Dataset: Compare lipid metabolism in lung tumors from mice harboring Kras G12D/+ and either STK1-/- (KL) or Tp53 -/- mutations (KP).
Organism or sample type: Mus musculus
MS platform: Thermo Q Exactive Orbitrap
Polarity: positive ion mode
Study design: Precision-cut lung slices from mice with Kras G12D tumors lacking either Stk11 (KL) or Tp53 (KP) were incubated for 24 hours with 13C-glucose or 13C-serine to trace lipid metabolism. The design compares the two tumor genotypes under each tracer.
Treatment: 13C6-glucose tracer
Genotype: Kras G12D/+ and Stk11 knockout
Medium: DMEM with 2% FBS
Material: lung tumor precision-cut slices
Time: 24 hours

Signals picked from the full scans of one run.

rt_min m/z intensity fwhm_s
11.81 825.632 2.7e6 4
11.81 704.558 1.4e6 6
11.81 795.572 1.3e6 6
11.82 815.597 7.1e6 4
11.82 1496.066 5.9e6 5
11.82 814.594 4.9e6 4
11.82 1627.180 2.4e6 2
11.82 1455.109 2.4e6 9
11.82 1625.175 1.6e6 2
11.82 1623.166 1.5e6 3
11.82 1563.117 1.5e6 3
11.83 1621.162 1.6e6 2
11.83 814.574 8.0e5 4
11.84 1488.100 5.1e6 6
11.84 729.584 2.8e6 5
11.84 727.577 2.1e6 5
11.84 1604.184 1.5e6 3
11.84 734.600 1.4e6 6
11.84 737.610 1.2e6 5
11.84 804.551 5.0e6 8
11.84 1570.081 4.7e6 3
11.84 728.580 2.3e6 6
11.84 1601.174 2.2e6 3
11.84 735.602 2.0e6 6
11.84 776.562 1.4e6 5
11.85 793.606 8.9e6 6
11.85 795.612 8.4e6 7
11.85 788.588 7.4e6 6
11.85 791.598 5.8e6 6
11.85 799.625 5.2e6 6
11.85 1495.133 4.0e6 7
11.85 1577.175 3.9e6 4
11.85 1575.166 1.8e6 5
11.85 773.551 1.3e6 7
11.86 1546.084 8.2e6 5
11.86 1549.094 6.7e6 4
11.86 692.548 4.7e6 2
11.86 777.565 2.7e6 5
11.86 1497.110 1.7e6 4
11.86 775.559 1.7e6 8
11.87 1504.073 2.0e6 4
11.87 1552.104 1.8e6 3
11.87 1485.139 1.4e6 5
11.87 778.635 1.1e6 6
11.88 1472.107 5.4e6 5
11.88 794.608 5.0e6 8
11.88 696.563 1.9e6 3
11.88 1537.134 9.2e5 6
11.89 1448.106 8.0e6 5
11.89 1527.166 2.9e6 6
11.89 779.573 2.5e6 5
11.89 1573.160 2.4e6 4
11.89 698.570 1.6e6 4
11.89 778.571 1.5e6 7
11.89 623.502 1.4e6 6
11.89 1455.062 8.5e5 3
11.90 1480.074 4.4e6 4
11.90 724.517 2.3e6 4
11.90 1484.137 1.6e6 3
11.90 1505.039 1.6e6 6
11.91 766.595 5.1e6 7
11.91 1472.067 2.2e6 7
11.91 1535.127 1.5e6 6
11.91 1462.027 1.5e6 5
11.92 755.575 3.1e6 7
11.92 752.562 2.2e6 6
11.92 1438.026 1.4e6 5
11.92 1422.090 1.4e6 6
11.92 1458.145 9.2e5 5
11.93 842.626 3.7e6 4
11.93 599.503 3.5e6 7
11.93 772.528 2.6e6 7
11.93 727.559 1.9e6 7
11.93 1432.074 1.8e6 8
11.93 725.552 1.5e6 5
11.93 1504.035 1.5e6 5
11.93 734.511 1.1e6 6
11.94 1480.035 4.6e6 5
11.94 753.566 2.9e6 7
11.94 703.596 2.5e6 5
11.94 738.505 1.9e6 8
11.94 1448.067 1.8e6 4
11.94 750.557 1.7e6 5
11.94 706.607 1.6e6 4
11.94 1408.072 1.1e6 5
11.94 748.548 1.1e6 7
11.94 845.637 8.5e5 4
11.95 1456.037 7.8e6 4
11.95 648.496 3.8e6 5
11.95 704.599 3.6e6 6
11.95 751.559 2.6e6 5
11.95 749.553 2.2e6 5
11.95 1432.035 2.0e6 5
11.95 710.512 1.9e6 6
11.95 728.562 1.6e6 6
11.95 1384.109 1.5e6 3
11.95 1506.086 1.4e6 8
11.95 707.608 1.3e6 5
11.95 714.541 1.2e6 6
11.95 816.589 9.9e5 9
11.95 824.580 8.8e5 8
11.96 698.580 3.4e6 5
11.96 1433.039 3.1e6 4
11.96 731.573 2.9e6 5
11.96 698.511 2.6e6 7
11.96 1424.105 2.5e6 7
11.96 729.566 2.3e6 5
11.96 1473.070 2.0e6 12
11.96 757.580 1.5e6 8
11.96 1464.042 1.2e6 5
11.96 700.527 1.2e6 6
11.96 1451.082 1.1e6 11
11.96 744.594 1.0e6 7
11.97 1548.097 5.5e6 5
11.97 575.503 4.5e6 5
11.97 702.592 4.0e6 6
11.97 754.573 3.7e6 6
11.97 730.571 2.0e6 6
11.97 1507.050 2.0e6 9
11.97 800.579 1.7e6 4
11.97 903.811 1.3e6 6
11.97 882.600 1.0e6 5
11.97 723.545 9.9e5 6
11.97 763.507 9.9e5 5
11.97 731.542 9.7e5 8
11.97 1504.132 6.7e6 4
11.97 817.614 1.1e6 5
11.97 841.578 8.6e5 8
11.98 924.801 6.3e6 8
11.98 742.573 3.5e6 6
11.98 791.561 3.1e6 6
11.98 1529.132 3.0e6 5
11.98 830.567 3.0e6 6
11.98 1552.118 2.9e6 6
11.98 822.631 1.8e6 3
11.98 1548.164 1.5e6 4
11.98 1438.123 1.3e6 5
11.98 863.789 1.2e6 6
11.98 757.607 1.1e6 4
11.98 712.528 9.0e5 5
11.98 1462.085 8.4e5 4
11.99 718.563 6.4e6 2
11.99 1616.160 4.2e6 5
11.99 727.537 2.3e6 6
11.99 823.634 1.7e6 6
11.99 699.516 1.5e6 5
11.99 739.509 1.1e6 6
11.99 715.569 9.6e5 7
11.99 577.519 9.4e5 11
12.00 1474.122 7.6e6 10
12.00 1498.125 2.9e6 5
12.00 1572.172 2.9e6 7
12.00 1574.112 2.2e6 4
12.00 1506.051 2.1e6 4
12.00 522.597 2.1e6 7
12.00 1456.075 1.4e6 7
12.00 1409.116 1.3e6 3
12.00 887.789 1.1e6 6
12.00 1487.086 9.4e5 4
12.01 925.804 4.4e6 8
12.01 792.589 4.3e6 5
12.01 1551.111 3.2e6 6
12.01 1462.122 2.1e6 5
12.01 950.816 1.7e6 6
12.01 1508.060 1.7e6 6
12.01 836.543 1.7e6 8
12.01 650.512 1.6e6 5
12.01 867.816 1.5e6 6
12.01 862.785 1.4e6 6
12.01 1531.054 1.4e6 4
12.01 762.504 1.4e6 7
12.01 814.560 1.2e6 4
12.01 1574.172 1.0e6 5
12.01 1530.052 9.1e5 4
12.02 820.738 4.1e6 9
12.02 625.519 2.1e6 5
12.02 790.603 2.0e6 2
12.02 601.519 1.6e6 4
12.02 788.520 1.3e6 5
12.02 755.599 1.3e6 5
12.02 947.784 1.1e6 10
12.02 1408.111 9.6e5 4
12.02 755.539 8.8e5 4
12.03 704.522 4.2e6 5
12.03 906.790 3.6e6 6
12.03 896.770 2.7e6 7
12.03 812.543 2.4e6 7
12.03 974.817 1.8e6 7
12.03 1512.098 1.5e6 7
12.03 886.785 1.4e6 7
12.03 1432.112 1.4e6 3
12.03 1479.151 1.3e6 4
12.03 861.610 1.2e6 6
12.03 1422.090 1.2e6 4
12.03 859.653 1.1e6 5
12.03 778.538 8.1e5 4
12.04 1476.134 6.2e6 7
12.04 740.555 2.7e6 3
12.04 920.770 2.5e6 7
12.04 840.574 2.1e6 7
